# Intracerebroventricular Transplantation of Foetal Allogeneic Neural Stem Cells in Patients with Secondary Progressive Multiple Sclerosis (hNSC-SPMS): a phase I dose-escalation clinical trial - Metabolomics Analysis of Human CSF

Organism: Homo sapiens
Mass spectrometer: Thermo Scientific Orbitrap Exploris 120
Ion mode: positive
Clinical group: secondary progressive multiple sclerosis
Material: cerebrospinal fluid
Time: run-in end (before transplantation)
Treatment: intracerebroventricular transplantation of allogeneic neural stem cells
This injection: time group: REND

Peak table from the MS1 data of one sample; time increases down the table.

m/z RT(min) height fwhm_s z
190.089 2.23 4.6e4 1 -
250.119 2.23 1.8e5 1 -
137.133 2.23 1.5e5 1 -
305.172 2.23 1.5e5 1 -
87.092 2.23 1.2e5 1 -
945.200 2.23 4.9e4 4 1
283.190 2.23 3.5e4 1 -
113.071 2.24 6.1e5 1 -
124.087 2.24 4.3e5 1 -
931.226 2.24 3.9e5 5 1
83.060 2.24 3.4e5 1 -
610.185 2.24 1.3e5 4 -
797.162 2.24 1.3e5 4 -
333.065 2.24 5.0e4 1 -
800.160 2.24 5.0e4 4 -
294.866 2.24 4.3e4 5 -
459.329 2.24 4.0e4 3 -
360.215 2.24 3.5e4 3 -
411.272 2.24 1.1e5 3 -
804.265 2.24 5.3e4 3 1
371.277 2.24 5.0e4 2 -
612.182 2.24 4.2e4 3 -
183.174 2.24 3.9e4 4 -
451.209 2.25 4.0e5 1 1
212.201 2.25 3.7e5 1 -
369.261 2.25 3.3e5 1 1
435.178 2.25 1.7e5 1 -
353.230 2.25 1.7e5 3 1
329.269 2.25 1.3e5 2 1
446.254 2.25 7.3e4 1 -
429.227 2.25 5.8e4 1 -
503.087 2.25 4.3e4 3 -
278.209 2.25 3.7e4 1 -
109.023 2.25 2.9e5 12 -
109.522 2.25 1.3e5 8 -
88.509 2.25 8.9e4 5 -
90.008 2.25 6.6e4 3 -
611.185 2.25 5.8e4 4 -
402.228 2.25 2.4e5 1 -
385.201 2.25 2.1e5 1 -
155.993 2.25 3.6e4 2 -
307.224 2.25 3.3e4 2 -
281.138 2.26 3.1e5 1 1
243.084 2.26 5.6e4 2 -
257.115 2.26 3.4e5 1 -
235.133 2.26 2.0e5 1 -
505.087 2.26 7.6e4 4 1
835.667 2.26 6.9e4 3 1
461.309 2.26 3.8e4 2 -
224.063 2.27 6.2e5 1 -
299.062 2.27 5.1e5 1 -
304.894 2.27 2.5e5 5 -
337.105 2.27 2.3e5 1 1
281.051 2.27 2.3e5 1 -
159.969 2.27 2.2e5 2 -
322.078 2.27 1.8e5 1 -
390.994 2.27 1.7e5 1 -
369.012 2.27 1.5e5 1 1
180.990 2.27 1.4e5 2 -
315.093 2.27 1.2e5 1 -
810.599 2.27 1.0e5 6 1
186.981 2.27 1.0e5 1 -
440.869 2.27 9.9e4 5 -
288.253 2.27 9.6e4 1 -
300.061 2.27 8.9e4 1 -
410.016 2.27 8.4e4 1 -
458.982 2.27 7.5e4 1 -
181.988 2.27 6.8e4 1 -
300.078 2.27 6.8e4 1 -
410.039 2.27 6.7e4 1 -
138.995 2.27 6.5e4 2 -
172.956 2.27 5.5e4 7 -
183.986 2.27 5.4e4 2 -
207.032 2.27 5.1e4 1 -
834.655 2.27 4.6e4 2 -
807.636 2.27 4.5e4 3 1
139.963 2.27 4.3e4 2 -
783.571 2.27 4.3e4 3 -
371.327 2.27 4.2e4 2 -
200.000 2.27 4.1e4 2 -
437.000 2.27 3.7e4 1 -
91.505 2.27 3.4e4 9 -
338.074 2.27 1.8e5 2 -
327.253 2.27 1.8e5 2 1
339.072 2.27 1.4e5 1 -
329.230 2.27 1.4e5 1 -
332.120 2.27 1.2e5 1 -
111.522 2.27 9.2e4 9 -
373.256 2.27 8.3e4 1 -
381.261 2.27 6.7e4 2 -
345.264 2.27 6.0e4 2 -
356.352 2.27 5.5e4 3 -
362.290 2.27 4.5e4 2 -
179.154 2.28 1.6e5 1 -
307.188 2.28 1.3e5 2 -
451.209 2.28 8.6e4 1 -
90.008 2.28 6.5e4 1 -
433.047 2.28 6.4e4 1 -
252.120 2.28 5.6e4 1 -
205.017 2.28 1.1e5 8 -
446.254 2.28 8.6e4 1 -
402.358 2.28 4.6e4 4 -
415.037 2.28 4.4e4 3 -
361.233 2.29 4.5e5 1 1
299.258 2.29 2.3e5 1 -
429.220 2.29 2.0e5 1 -
83.060 2.29 1.6e5 1 -
277.177 2.29 1.2e5 2 -
281.247 2.29 1.2e5 1 -
497.208 2.29 1.1e5 1 -
339.251 2.29 7.2e4 1 -
237.185 2.29 5.1e4 1 -
293.209 2.29 3.8e4 6 -
264.035 2.29 6.7e5 1 2
391.091 2.29 3.8e5 1 -
284.549 2.29 3.2e5 1 -
481.061 2.29 2.0e5 1 -
435.055 2.29 1.8e5 1 -
265.034 2.29 1.3e5 1 -
512.998 2.29 8.9e4 1 -
285.547 2.29 5.6e4 1 -
641.068 2.29 5.4e4 2 -
534.980 2.29 5.3e4 1 -
554.025 2.29 4.9e4 1 -
242.925 2.29 3.9e4 6 -
132.987 2.29 3.3e4 3 -
558.135 2.29 3.5e5 1 -
195.102 2.29 2.4e5 1 -
523.098 2.29 1.5e5 1 1
199.169 2.29 8.9e4 1 -
505.181 2.29 7.8e4 1 -
918.154 2.29 5.7e4 12 -
363.214 2.29 3.5e4 1 -
209.154 2.30 5.0e5 1 -
182.009 2.30 1.4e5 1 -
281.138 2.30 7.1e4 1 -
111.117 2.30 3.8e4 2 -
373.081 2.30 3.3e4 3 -
299.062 2.30 1.4e5 2 -
225.043 2.30 9.0e4 1 -
365.194 2.30 5.6e4 1 -
163.991 2.30 5.6e4 7 -
322.078 2.30 5.2e4 1 -
89.008 2.30 4.4e4 9 -
110.522 2.31 3.9e5 15 -
315.093 2.31 2.1e5 1 -
509.074 2.31 1.5e5 1 1
355.070 2.31 1.2e5 2 1
913.198 2.31 1.1e5 6 1
99.014 2.31 1.1e5 4 -
503.066 2.31 1.1e5 1 1
159.969 2.31 9.6e4 3 -
90.507 2.31 7.2e4 10 -
260.018 2.31 5.4e4 1 -
109.524 2.31 3.6e4 5 -
347.183 2.31 2.2e5 1 -
691.044 2.31 9.7e4 1 -
90.009 2.31 9.7e4 4 -
291.196 2.32 6.2e5 1 -
276.159 2.32 4.4e5 1 -
473.040 2.32 1.4e5 1 1
97.514 2.32 1.1e5 5 -
451.058 2.32 8.4e4 1 -
919.152 2.32 5.5e4 6 -
94.045 2.32 3.5e4 11 -
118.528 2.32 1.4e5 11 -
912.198 2.32 1.3e5 6 -
610.185 2.32 1.1e5 5 -
435.212 2.32 9.7e4 1 -
320.256 2.32 7.5e4 4 1
798.163 2.32 5.6e4 5 1
280.263 2.32 4.6e4 2 -
113.071 2.33 4.4e5 1 -
124.087 2.33 3.7e5 1 -
85.076 2.33 2.7e5 1 -
83.061 2.33 1.8e5 1 -
427.089 2.33 1.0e5 1 -
440.869 2.33 9.2e4 5 -
917.153 2.33 6.9e4 8 -
797.162 2.33 6.3e4 5 -
101.071 2.33 6.3e4 1 -
209.946 2.33 6.1e4 6 -
357.049 2.33 1.7e5 1 -
327.214 2.33 1.7e5 9 -
99.014 2.33 9.0e4 3 -
358.048 2.33 4.4e4 1 -
429.089 2.34 3.7e5 1 -
153.114 2.34 3.6e4 3 -
407.183 2.34 6.2e5 1 1
304.894 2.34 2.1e5 5 -
251.128 2.34 1.5e5 1 -
372.882 2.34 9.4e4 5 -
449.164 2.34 3.2e5 1 -
393.261 2.34 9.0e4 4 1
309.206 2.35 2.9e5 1 -
435.157 2.35 1.7e5 1 -
332.331 2.35 1.7e5 5 1
171.095 2.35 1.6e5 1 -
470.290 2.35 8.5e4 1 -
368.249 2.35 8.2e4 1 -
